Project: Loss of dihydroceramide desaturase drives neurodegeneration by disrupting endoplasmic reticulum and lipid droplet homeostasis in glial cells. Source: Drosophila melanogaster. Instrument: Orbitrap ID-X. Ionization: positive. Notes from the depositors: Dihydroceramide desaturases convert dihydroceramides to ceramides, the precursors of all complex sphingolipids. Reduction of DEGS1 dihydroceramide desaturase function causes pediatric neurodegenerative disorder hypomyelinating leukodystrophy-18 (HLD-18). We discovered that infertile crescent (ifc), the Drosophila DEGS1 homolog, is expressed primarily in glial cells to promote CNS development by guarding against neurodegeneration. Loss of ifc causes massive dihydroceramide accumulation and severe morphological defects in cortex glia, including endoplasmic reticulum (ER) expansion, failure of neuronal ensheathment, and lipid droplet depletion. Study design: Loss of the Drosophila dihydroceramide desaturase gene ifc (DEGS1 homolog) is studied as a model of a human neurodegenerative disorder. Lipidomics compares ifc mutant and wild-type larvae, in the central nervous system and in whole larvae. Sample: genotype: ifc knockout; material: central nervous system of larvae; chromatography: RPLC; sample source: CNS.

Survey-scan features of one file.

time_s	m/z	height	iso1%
1070	806.481	4.7e4	-
1071	704.520	8.5e4	-
1071	827.483	6.9e4	48
1071	918.476	6.0e4	47
1071	704.588	5.6e4	64
1071	730.572	6.0e4	-
1072	862.554	3.9e4	47
1072	841.576	3.9e4	-
1073	578.514	5.0e4	40
1073	729.562	1.4e5	-
1073	840.572	7.6e4	-
1074	728.559	2.8e5	-
1075	750.541	4.2e4	-
1077	720.554	3.1e5	47
1077	774.253	1.8e5	72
1077	801.264	1.0e5	62
1077	742.536	6.1e4	49
1077	327.895	5.1e4	-
1080	928.520	8.2e4	45
1080	950.502	6.4e4	42
1080	944.491	4.8e4	43
1081	837.533	5.0e4	49
1081	859.516	1.7e5	46
1081	604.530	5.6e4	57
1081	972.483	5.5e4	51
1081	833.701	3.8e4	-
1082	817.679	2.9e5	-
1082	836.508	8.3e4	40
1082	842.525	6.3e4	47
1082	1482.121	5.6e4	114
1082	790.512	5.0e4	54
1082	576.498	4.4e4	39
1082	572.395	4.3e4	37
1082	819.685	4.1e4	-
1082	768.531	6.8e4	46
1082	766.553	4.1e4	59
1082	589.555	2.0e5	51
1082	568.566	1.4e5	48
1083	831.695	2.7e5	51
1083	818.682	1.5e5	-
1083	1460.140	1.4e5	97
1083	814.526	8.2e4	-
1083	906.538	4.6e4	46
1083	461.273	4.2e4	-
1083	1498.116	1.7e5	92
1083	576.466	4.0e4	-
1084	232.116	5.5e4	-
1084	842.671	4.8e4	51
1085	858.520	9.4e4	-
1085	831.523	9.9e4	26
1085	922.533	9.5e4	41
1085	847.512	7.8e4	-
1085	945.518	6.1e4	-
1085	982.463	4.2e4	-
1085	784.524	1.4e5	56
1085	530.348	1.4e5	-
1085	852.503	1.4e5	49
1085	819.658	6.7e4	54
1085	820.495	4.8e4	47
1085	688.609	4.0e4	55
1085	765.543	3.9e4	51
1086	853.529	1.4e5	48
1086	736.645	4.1e4	43
1086	849.518	4.1e4	-
1086	830.521	1.9e5	-
1086	869.494	6.8e4	-
1086	989.481	4.0e4	-
1087	806.507	7.1e4	46
1087	747.603	5.6e4	-
1087	920.491	4.6e4	-
1087	666.567	7.6e4	-
1087	694.598	5.4e4	-
1087	944.515	1.1e5	-
1087	960.485	6.2e4	37
1087	1010.460	4.1e4	-
1088	875.510	1.9e5	47
1088	988.478	6.8e4	-
1088	848.492	4.6e4	50
1088	966.496	7.1e4	-
1088	937.481	4.4e4	-
1089	1024.619	4.1e4	-
1089	473.265	4.1e4	-
1090	543.342	5.7e4	35
1090	794.567	4.7e4	58
1091	666.500	4.9e4	39
1092	589.480	6.7e4	42
1092	584.525	5.2e4	38
1094	327.895	4.7e4	-
1095	264.899	3.9e4	-
1095	242.917	8.2e4	-
1097	220.935	1.0e5	-
1097	773.538	1.6e5	-
1098	781.572	7.3e4	-
1098	724.515	3.9e4	-
1099	765.593	5.9e4	-
1099	694.496	9.0e4	-
1099	701.409	2.8e5	51
1099	723.531	1.2e5	-
1099	720.511	9.9e4	-
1099	770.413	7.8e4	-
1099	888.636	3.9e4	88
1100	792.605	1.6e5	50
1100	805.600	4.6e4	-
1100	1347.881	1.4e5	109
1100	773.588	1.1e5	-
1100	718.574	8.6e4	52
1100	883.381	4.7e4	-
1100	575.503	4.5e4	-
1100	1277.940	4.3e4	76
1100	753.423	3.8e4	-
1100	807.616	2.1e5	59
1100	610.540	1.9e5	43
1100	915.685	1.1e5	74
1100	751.593	1.0e5	-
1100	1369.936	9.4e4	-
1100	615.496	9.3e4	39
1100	765.610	8.7e4	-
1100	1383.952	8.4e4	65
1100	794.566	5.6e4	-
1100	695.499	4.2e4	-
1101	780.569	1.4e5	-
1101	607.391	1.2e5	47
1101	801.569	1.1e5	69
1101	774.541	9.1e4	-
1101	794.585	7.3e4	56
1101	771.417	5.1e4	-
1101	772.584	2.6e5	-
1101	722.527	1.8e5	-
1101	777.569	7.5e4	-
1101	889.661	4.1e4	-
1102	887.654	1.5e5	62
1102	1115.332	1.5e5	-
1103	559.393	4.1e4	-
1103	639.216	6.8e4	-
1103	1114.333	1.4e5	-
1103	1113.333	1.2e5	-
1103	1116.332	7.5e4	-
1103	843.695	3.9e4	-
1104	800.554	1.4e5	-
1104	615.179	8.4e4	-
1104	1056.791	4.6e4	67
1105	778.572	2.8e5	39
1105	638.215	1.4e5	-
1105	1117.330	4.6e4	52
1105	751.521	4.1e4	-
1105	640.213	5.2e4	-
1105	885.532	4.8e4	-
1105	801.556	4.1e4	-
1106	253.239	6.9e4	-
1108	719.606	1.9e5	48
1108	741.588	4.3e4	-
1109	965.296	1.3e5	94
1109	938.285	1.6e5	89
1109	979.311	5.0e4	90
1111	774.637	6.6e4	53
1111	225.207	9.8e4	-
1112	637.560	4.4e4	-
1114	636.556	9.8e4	-
1114	641.512	3.8e4	-
1121	531.408	4.3e4	-
1122	706.574	1.1e5	43
1128	638.656	2.9e5	50
1128	587.549	2.6e5	38
1128	627.623	4.1e4	-
1128	655.671	1.4e5	64
1128	669.687	7.8e4	55
1128	908.553	6.7e4	-
1128	834.512	5.1e4	52
1128	923.501	4.6e4	62
1128	612.604	1.5e5	42
1128	550.556	4.3e4	49
1129	609.604	1.7e5	-
1129	626.619	1.0e5	-
1129	613.624	6.4e4	49
1129	974.499	6.1e4	-
1129	793.531	4.0e4	-
1129	819.695	3.1e5	-
1129	833.710	2.9e5	51
1129	591.571	2.1e5	45
1129	1464.172	1.3e5	-
1129	855.515	7.3e4	-
1129	777.648	4.7e4	-
1129	757.581	5.1e4	-
1130	861.531	2.2e5	51
1130	816.542	1.2e5	59
1130	1486.154	9.6e4	85
1130	792.528	9.1e4	-
1130	833.533	6.9e4	48
1130	906.511	5.2e4	51
1130	1465.175	1.4e5	57
1130	820.698	1.4e5	28
1130	838.524	1.1e5	47
1130	844.541	9.6e4	43
1130	770.545	8.9e4	52
1130	839.550	7.3e4	55
1130	930.536	6.7e4	-
1130	816.647	5.7e4	60
1130	952.517	5.3e4	55
1131	848.272	1.8e5	74
1131	946.508	5.1e4	52
